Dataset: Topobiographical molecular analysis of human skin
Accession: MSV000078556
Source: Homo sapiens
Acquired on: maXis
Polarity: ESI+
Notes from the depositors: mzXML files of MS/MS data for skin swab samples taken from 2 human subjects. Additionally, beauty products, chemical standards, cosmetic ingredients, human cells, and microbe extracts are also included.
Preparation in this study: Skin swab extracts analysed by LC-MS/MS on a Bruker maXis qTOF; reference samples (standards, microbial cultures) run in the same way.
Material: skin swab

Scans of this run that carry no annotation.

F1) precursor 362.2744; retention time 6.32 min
strong (>30%): 105.0320 129.0527 163.0737 255.1931
medium (5-30%): 101.0590 111.0422 147.0634 164.0768 243.0959 256.1941 273.2040 274.2086 327.2483
weak (<5%): 106.0342 117.0704 123.1160 124.0819 127.1450 130.0588 145.0677 183.1025 201.1100 217.1923 257.1972 274.1407 321.1084 345.2593 360.3352

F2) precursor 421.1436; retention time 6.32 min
strong (>30%): 105.0362 123.0057 149.0214 151.1062 160.9820 167.9860 175.9689 178.0903 227.1987 239.1603 251.1378 253.1805 256.2137 257.8840 261.1348 261.2184 263.2384 274.1835 280.1413 325.1639 326.1469 327.1854 340.2232 341.2623 353.1980 387.3329 418.1925 419.2678

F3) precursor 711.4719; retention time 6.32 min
strong (>30%): 365.1329 366.1380 367.2437 368.2472
medium (5-30%): 117.0888 133.0843 144.0743 146.0911 155.0953 157.1240 166.0871 168.1077 175.1304 177.1102 199.1241 221.1390 232.1257 233.1712 234.1465 238.1468 243.2268 265.1112 265.1675 309.1857 338.1288 353.2114 367.1401 435.0834

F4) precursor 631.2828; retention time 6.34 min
strong (>30%): 117.0888 124.0788 133.0844 146.0907 177.1067 186.1172 199.1220 221.1340 265.1666 309.1918 337.1017 338.1094 353.2168 437.1833
medium (5-30%): 119.0464 155.0970 168.1043 177.0861 191.1077 233.1677 245.1748 249.8006 251.1284 341.2031 365.1307 371.2243 594.3585 611.3113

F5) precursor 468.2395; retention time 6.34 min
strong (>30%): 105.0318 129.0888 177.0885
medium (5-30%): 130.0930 178.0927 329.1935 377.1945
weak (<5%): 115.0528 119.0470 127.1121 131.0956 144.0638 149.0547 152.0584 194.0660 212.0488 226.0893 288.0935 305.1369 315.0373 330.1959 349.1706 363.1425 373.2827 378.2021 398.6759 451.2311 452.3641

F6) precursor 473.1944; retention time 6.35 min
strong (>30%): 105.0311 149.0572 177.0882 349.1634
medium (5-30%): 125.0983 127.1098 129.0882 133.1041 139.0375 150.0630 151.1062 178.0916 179.0965 193.0979 225.0919 248.0315 261.0610 263.0693 297.2459 314.1663 334.0939 351.1758 357.1848 375.3251 417.3122 437.3340 440.2409 441.2802

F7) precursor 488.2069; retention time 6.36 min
strong (>30%): 149.0574 177.0884
medium (5-30%): 90.0533 105.0327 106.0340 142.0781 178.0907 292.2183 314.0551 334.1957 348.1867 349.1626 350.1677 437.1920 450.1197 485.3363
weak (<5%): 169.1191 179.0894 183.0514 203.0215 225.0681 261.1734 277.2206 319.2755 323.1487 334.0939 471.2062 471.3577

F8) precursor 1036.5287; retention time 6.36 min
strong (>30%): 129.0528 201.1089 401.2124
medium (5-30%): 101.0574 111.0421 137.0950 155.1012 173.0955 175.1312 183.1003 202.1129 255.1616 256.1617 273.1689 290.1048 385.2034 402.2223 439.1612 441.2144 495.2584 569.2525 623.2999 769.3699 841.4130 913.4686 969.4640 1002.5519 1003.5392

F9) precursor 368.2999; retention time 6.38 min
strong (>30%): 106.0845 366.1348
medium (5-30%): 107.0857 121.0249 121.0992 141.1648 145.1013 147.1199 150.0206 154.0631 155.1087 161.1309 173.1295 187.0460 191.1111 210.1452 227.1265 235.1679 243.0968 265.1048 274.0816 307.2566 325.3253 335.2615 345.2086 350.3000 351.3100 365.1270

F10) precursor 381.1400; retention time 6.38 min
strong (>30%): 105.0336 257.0677 275.0777 379.1473
medium (5-30%): 111.0422 123.0417 170.0564 177.0897 178.0904 185.0119 201.1099 226.0774 259.0711 273.1687 276.0834 297.0677 317.1324 320.1335 321.2038 323.1393 329.1231 341.1260 359.2212 362.2149 378.7958 379.1015 379.2062 379.2368

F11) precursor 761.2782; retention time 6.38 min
strong (>30%): 102.0666 105.0320 117.0896 133.0851 146.0916 177.0899 177.1085 212.1375 239.0572 257.0668 265.1649 275.0766 379.1003
medium (5-30%): 124.0769 167.0000 185.0095 190.1147 203.0208 235.8147 241.0681 320.1766 339.7101 344.2064 353.1970 361.0996 363.1009 447.2686 479.2507

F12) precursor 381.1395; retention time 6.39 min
strong (>30%): 379.1492
medium (5-30%): 105.0337 106.0370 111.0451 128.0756 129.0540 151.1503 177.0880 189.0390 191.1140 201.1073 204.0797 207.0986 214.1211 221.0655 229.0015 275.0800 317.1275 320.1324 321.1011 338.1035 339.0473 341.1996 353.1956 357.2226 379.0931 379.1973 379.2460

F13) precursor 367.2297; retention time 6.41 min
strong (>30%): 365.1343
weak (<5%): 131.1038 241.0768 243.0979 245.2248 312.2103 327.2015 335.1852

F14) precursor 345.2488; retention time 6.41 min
strong (>30%): 105.0319 111.0423 129.0536 163.0728 255.1938
medium (5-30%): 101.0582 106.0354 112.0453 130.0560 147.0640 164.0763 197.1156 201.1076 215.1241 216.1316 256.1942 327.2499 328.2540
weak (<5%): 95.0876 102.0671 102.9662 111.0745 121.0621 131.0636 141.1342 148.0669 248.2446 275.2548

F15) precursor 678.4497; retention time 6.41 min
strong (>30%): 337.1035 365.1335
medium (5-30%): 102.0671 108.0846 117.0906 118.0935 124.0784 125.0820 133.0835 146.0901 155.0970 161.1160 168.1041 175.0944 175.1314 177.1122 188.1008 190.1219 199.1244 221.1363 222.1340 243.1454 254.1401 338.1097 366.1346 367.2421 368.2454 661.4451

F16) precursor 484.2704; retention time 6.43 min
strong (>30%): 177.0893
medium (5-30%): 105.0317 155.0678 178.0918 255.1557 273.1664 345.2244 349.1628 350.1638 467.2611
weak (<5%): 105.0851 106.0362 111.0411 123.0433 141.0880 145.1198 149.0634 163.1305 164.1330 173.0795 217.1032 218.1076 346.2286 351.1701 359.2036 468.2609 481.2075 482.2311

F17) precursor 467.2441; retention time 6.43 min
strong (>30%): 177.0894
medium (5-30%): 105.0317 155.0672 157.0998 163.1307 178.0931 186.1233 255.1568 345.2255 349.1631 385.2916
weak (<5%): 111.0682 123.0394 124.0775 149.0992 175.1307 179.0878 187.1113 217.1060 218.1093 244.1667 262.1512 271.0258 350.1668 386.2962 464.3043 465.2386 465.3018

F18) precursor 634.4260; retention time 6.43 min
strong (>30%): 133.0850 177.0895 177.1079 377.1934
medium (5-30%): 102.0659 105.0331 113.0591 115.0763 117.0881 118.0917 123.0417 124.0782 155.0960 168.1029 175.1323 178.0933 199.1231 212.1317 221.1366 233.1736 241.1323 243.1556 265.1617 273.1651 337.1043 339.1521 617.4229 618.4312

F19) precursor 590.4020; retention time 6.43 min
strong (>30%): 133.0840 573.3967
medium (5-30%): 105.0688 108.0849 124.0786 134.0936 146.0909 147.0959 155.0983 171.1375 177.1111 194.1021 198.1168 199.1223 210.1164 219.1209 221.1344 291.2271 309.1848 335.2482 353.2169 359.2244 365.1364 370.7097 447.2600 574.3954 575.4117 588.4070

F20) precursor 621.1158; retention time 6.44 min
strong (>30%): 102.0688 108.0853 124.0801 133.0839 146.0924 155.0973 177.1104 199.1231 221.1357 232.1286 251.0503 265.1610 321.1072 618.2885 619.4265
medium (5-30%): 145.0822 178.1126 233.1676 250.1528 254.1369 297.9629 337.0988 349.1149 371.0917 415.2372 587.0237 617.2796 618.4344

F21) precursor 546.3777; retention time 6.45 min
strong (>30%): 529.3698 530.3741
medium (5-30%): 102.0650 108.0834 121.0638 133.0818 136.1156 147.0790 151.9922 165.0904 168.1068 177.1089 186.1145 199.1002 221.1376 247.2018 253.1412 276.1756 291.2243 317.1653 329.9279 335.2585 367.2230 397.2183 403.2262 404.2343 447.2356 531.3807

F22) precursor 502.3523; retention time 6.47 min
strong (>30%): 359.2025 485.3427
medium (5-30%): 106.0698 107.0755 124.0797 130.0791 131.0832 133.0842 161.1284 165.0908 177.1095 209.1158 221.1321 223.1098 224.1236 243.1463 247.1681 261.1382 265.1621 325.1891 360.2047 407.3256 414.9680 424.4828 442.3311 485.8105 486.3484 487.3634

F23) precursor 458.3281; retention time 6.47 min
strong (>30%): 201.1110 315.1768 441.3199 442.3267
medium (5-30%): 91.0561 105.0294 117.0898 121.0628 121.1014 157.1019 159.1158 165.0876 175.1292 186.1240 199.1283 204.1563 209.1136 213.1214 218.9834 233.1776 271.1510 279.0543 310.9958 313.1995 313.2345 316.1880 455.2740 456.2719

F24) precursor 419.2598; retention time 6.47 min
strong (>30%): 105.0321 163.0724 401.2118 417.1877
medium (5-30%): 104.9262 106.0329 117.0705 125.1294 133.1077 164.0797 169.0468 169.0804 171.1445 182.8283 204.0143 218.1076 224.1355 224.1593 235.1435 278.1915 301.1768 301.2010 346.1383 369.2756 376.1807 384.1234 402.2157 411.7061

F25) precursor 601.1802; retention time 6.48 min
strong (>30%): 105.0322 117.0880 124.0795 133.0858 177.1094 221.1357 233.0739 365.1295
medium (5-30%): 102.0676 108.0851 113.0591 146.0914 149.0555 155.0952 163.0745 188.1044 199.1270 219.1114 243.1474 261.1013 265.1575 337.1048 374.0091 397.2383 454.2461 503.3195 593.9210 594.4157

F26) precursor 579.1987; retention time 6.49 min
strong (>30%): 105.0308 149.0573 163.0733
medium (5-30%): 108.0846 124.0761 125.0805 133.0821 146.0949 161.0869 177.1112 178.1170 193.0849 216.8469 221.1391 242.9696 243.1184 266.1677 278.1418 295.6919 311.1992 365.1339 399.1393 450.0566 480.8033 481.3031 525.2355 576.4112 577.3350

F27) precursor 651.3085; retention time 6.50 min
strong (>30%): 133.0846 177.1100 221.1367 337.1010
medium (5-30%): 102.0652 108.0838 111.0425 113.0572 117.0896 124.0785 137.1075 146.0911 155.0961 168.1057 175.1322 178.1111 190.1202 199.1245 212.1308 234.1431 243.1496 265.1617 338.1061 631.3735 647.3807 648.3820 648.9370 649.4391

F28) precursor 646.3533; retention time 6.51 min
strong (>30%): 133.0839 155.0979 177.1092 199.1246 221.1371 337.1017 629.3492 630.3593
medium (5-30%): 101.0578 102.0669 111.0435 117.0900 124.0786 129.0528 146.0912 161.1151 168.1044 175.1273 190.1202 201.1115 210.1145 215.1250 233.1743 234.1477 243.1497 265.1582 365.1342 631.3519

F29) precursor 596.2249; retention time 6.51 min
strong (>30%): 105.0324 149.0581 163.0741 193.0829 341.0993
medium (5-30%): 133.0834 144.0733 145.0175 146.0905 164.0764 168.1020 175.1297 177.1117 194.0882 210.1121 221.1163 221.1368 222.1220 273.1647 342.1058 369.1328 371.2296 399.1399 400.1490 415.2498 418.0705 473.2782 593.4027

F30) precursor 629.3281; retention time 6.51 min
strong (>30%): 102.0655 111.0413 133.0851 177.1110 199.1251
medium (5-30%): 108.0832 117.0921 124.0799 134.0876 146.0929 154.0902 155.0979 168.1040 175.1269 187.0950 188.1081 190.1170 221.1365 233.1705 267.1698 307.1685 309.1885 318.1823 327.2002 327.7289 357.1849 357.7977 626.9174
